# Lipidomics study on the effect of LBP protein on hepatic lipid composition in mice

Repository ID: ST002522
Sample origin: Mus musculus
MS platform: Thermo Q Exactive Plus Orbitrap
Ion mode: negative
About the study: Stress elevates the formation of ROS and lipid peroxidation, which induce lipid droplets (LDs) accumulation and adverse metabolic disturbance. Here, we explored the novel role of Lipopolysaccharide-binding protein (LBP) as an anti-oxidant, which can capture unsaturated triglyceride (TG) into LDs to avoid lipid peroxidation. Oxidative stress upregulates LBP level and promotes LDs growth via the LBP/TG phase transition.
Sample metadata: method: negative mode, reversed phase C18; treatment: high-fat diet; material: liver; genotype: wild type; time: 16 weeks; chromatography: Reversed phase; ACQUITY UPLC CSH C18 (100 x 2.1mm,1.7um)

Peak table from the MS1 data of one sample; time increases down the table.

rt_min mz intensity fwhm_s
0.04 214.992 5.3e4 7
0.15 412.849 4.4e4 49
0.22 754.822 4.5e4 43
0.29 349.864 9.2e4 7
0.29 602.788 4.8e4 19
0.31 495.843 4.9e4 35
0.36 215.024 5.1e4 39
0.49 536.819 5.6e4 41
0.49 466.813 4.6e4 9
0.52 656.820 5.3e4 26
0.60 291.881 5.9e4 24
0.63 774.804 5.5e4 15
0.63 225.958 4.6e4 18
0.65 780.758 4.7e4 27
0.67 232.922 6.9e4 7
0.74 214.998 8.8e4 22
0.79 390.869 1.0e5 8
0.81 336.856 2.6e5 4
0.81 472.831 2.0e5 4
0.81 307.854 1.8e5 4
0.81 540.818 1.2e5 9
0.81 443.828 9.8e4 4
0.81 375.841 8.2e4 4
0.81 404.844 7.4e4 4
0.81 608.806 5.1e4 18
0.85 264.765 1.2e5 7
0.87 252.776 3.0e5 4
1.01 598.242 4.1e5 7
1.04 427.902 3.2e5 8
1.04 297.117 2.7e5 5
1.04 213.047 2.4e5 46
1.04 312.074 2.1e5 6
1.08 224.997 2.3e5 9
1.11 408.893 3.6e5 20
1.11 348.893 3.5e5 11
1.11 216.047 3.0e5 38
1.11 264.932 2.9e5 17
1.11 215.127 2.6e5 95
1.11 487.901 1.8e5 8
1.11 500.841 1.8e5 12
1.11 638.994 1.4e5 9
1.11 584.803 1.3e5 13
1.11 555.888 1.2e5 8
1.11 516.102 1.1e5 9
1.11 214.143 9.1e4 8
1.13 453.283 3.5e5 11
1.13 492.854 2.8e5 16
1.13 380.841 2.5e5 15
1.13 560.841 2.5e5 17
1.13 448.828 2.1e5 20
1.13 257.137 1.7e5 9
1.13 616.750 1.3e5 15
1.13 464.802 1.2e5 13
1.13 571.863 1.1e5 8
1.13 366.865 1.1e5 12
1.13 410.891 9.1e4 15
1.15 364.867 3.9e5 18
1.15 576.815 2.2e5 15
1.15 420.247 2.1e5 10
1.15 308.958 2.0e5 27
1.15 544.867 1.4e5 20
1.15 728.763 1.4e5 8
1.15 660.776 1.4e5 12
1.15 471.928 1.1e5 7
1.15 332.919 1.0e5 31
1.15 270.213 7.4e4 16
1.15 342.904 7.2e4 13
1.15 270.877 6.1e4 12
1.15 466.851 6.0e4 8
1.15 228.158 5.3e4 48
1.17 464.273 4.0e5 11
1.17 392.919 2.7e5 20
1.17 296.880 2.6e5 17
1.17 476.880 2.3e5 20
1.17 516.815 2.2e5 17
1.17 600.776 1.8e5 15
1.17 508.828 1.6e5 9
1.17 374.242 1.5e5 8
1.17 240.971 1.4e5 21
1.17 450.826 8.1e4 16
1.17 723.809 6.8e4 7
1.20 280.906 3.6e5 20
1.20 424.868 2.3e5 18
1.20 532.789 1.9e5 16
1.20 273.048 1.3e5 21
1.20 494.853 1.1e5 11
1.20 408.281 1.1e5 4
1.20 578.814 8.1e4 12
1.20 646.801 7.2e4 9
1.20 510.827 5.5e4 7
1.22 340.906 2.7e5 15
1.22 536.880 1.4e5 16
1.22 368.958 1.2e5 18
1.22 548.763 1.2e5 8
1.22 744.736 9.5e4 11
1.22 700.711 7.8e4 13
1.24 309.169 2.6e5 13
1.24 236.104 2.5e5 11
1.24 407.277 2.2e5 12
1.24 473.236 1.1e5 9
1.24 395.241 9.2e4 8
1.24 377.135 7.3e4 12
1.24 344.030 6.4e4 24
1.24 405.187 6.4e4 11
1.24 448.957 4.6e4 13
1.24 311.184 4.5e4 11
1.26 221.153 1.3e5 11
1.26 297.151 7.9e4 12
1.26 386.902 7.1e4 21
1.26 240.131 6.4e4 8
1.26 351.141 4.6e4 7
1.29 470.863 8.7e4 19
1.29 468.893 8.2e4 16
1.29 361.161 6.1e4 8
1.29 205.024 5.1e4 19
1.29 442.810 4.8e4 8
1.31 248.923 5.1e4 17
1.31 302.836 4.5e4 7
1.33 622.811 6.2e4 13
1.33 554.824 5.7e4 8
1.35 666.056 1.9e5 13
1.35 426.837 1.2e5 21
1.35 416.880 1.0e5 29
1.35 307.034 7.5e4 25
1.35 254.891 6.0e4 17
1.35 620.259 4.8e4 8
1.35 549.139 4.6e4 8
1.38 311.166 2.4e5 12
1.38 454.889 1.4e5 20
1.38 555.269 1.0e5 11
1.38 643.285 9.8e4 11
1.38 855.193 8.5e4 7
1.38 522.876 7.0e4 17
1.38 606.220 6.9e4 11
1.38 538.851 6.8e4 20
1.38 578.786 5.9e4 17
1.38 498.915 5.6e4 12
1.38 271.117 4.5e4 20
1.40 703.246 2.9e5 11
1.40 787.206 9.0e4 12
1.40 266.074 7.9e4 47
1.40 302.942 7.9e4 29
1.40 610.311 6.0e4 9
1.40 306.966 4.9e4 17
1.40 562.811 4.6e4 19
1.40 322.164 4.6e4 8
1.42 687.272 1.9e5 15
1.42 221.010 1.3e5 31
1.42 771.233 1.2e5 8
1.42 494.824 7.6e4 21
1.42 650.208 6.6e4 13
1.42 286.863 6.0e4 19
1.42 528.894 4.8e4 16
1.44 586.312 1.0e5 13
1.44 238.917 9.1e4 43
1.44 498.260 8.7e4 15
1.44 566.247 7.8e4 16
1.44 275.018 6.9e4 16
1.44 353.198 6.4e4 8
1.44 251.987 6.2e4 24
1.44 478.850 6.2e4 20
1.44 360.219 5.5e4 9
1.46 595.286 1.5e5 13
1.46 263.007 1.3e5 28
1.46 582.221 1.2e5 9
1.46 438.915 1.0e5 33
1.46 370.929 9.8e4 26
1.46 531.269 9.4e4 11
1.46 628.173 5.4e4 16
1.49 410.234 2.2e5 11
1.49 410.863 1.6e5 31
1.49 342.876 8.8e4 27
1.49 462.876 6.5e4 7
1.49 257.101 4.5e4 24
1.51 386.234 2.7e5 11
1.51 286.968 2.0e5 48
1.51 780.248 6.6e4 9
1.51 330.994 6.3e4 40
1.51 522.259 5.9e4 9
1.51 219.984 4.5e4 13
1.53 325.182 3.3e5 11
1.53 562.312 3.1e5 13
1.53 696.288 2.8e5 12
1.53 552.306 1.3e5 13
1.53 201.148 5.8e4 21
1.53 339.252 5.7e4 21
1.53 275.148 4.8e4 9
1.55 656.352 1.8e5 12
1.55 512.296 1.8e5 13
1.55 764.275 1.6e5 11
1.55 602.299 9.4e4 11
1.55 536.296 6.9e4 8
1.57 680.313 4.3e5 11
1.57 293.210 5.5e4 25
1.57 215.024 4.6e4 23
1.60 672.288 3.8e5 12
1.60 233.153 1.8e5 88
1.60 676.222 1.1e5 12
1.60 734.255 9.2e4 8
1.60 636.288 7.6e4 9
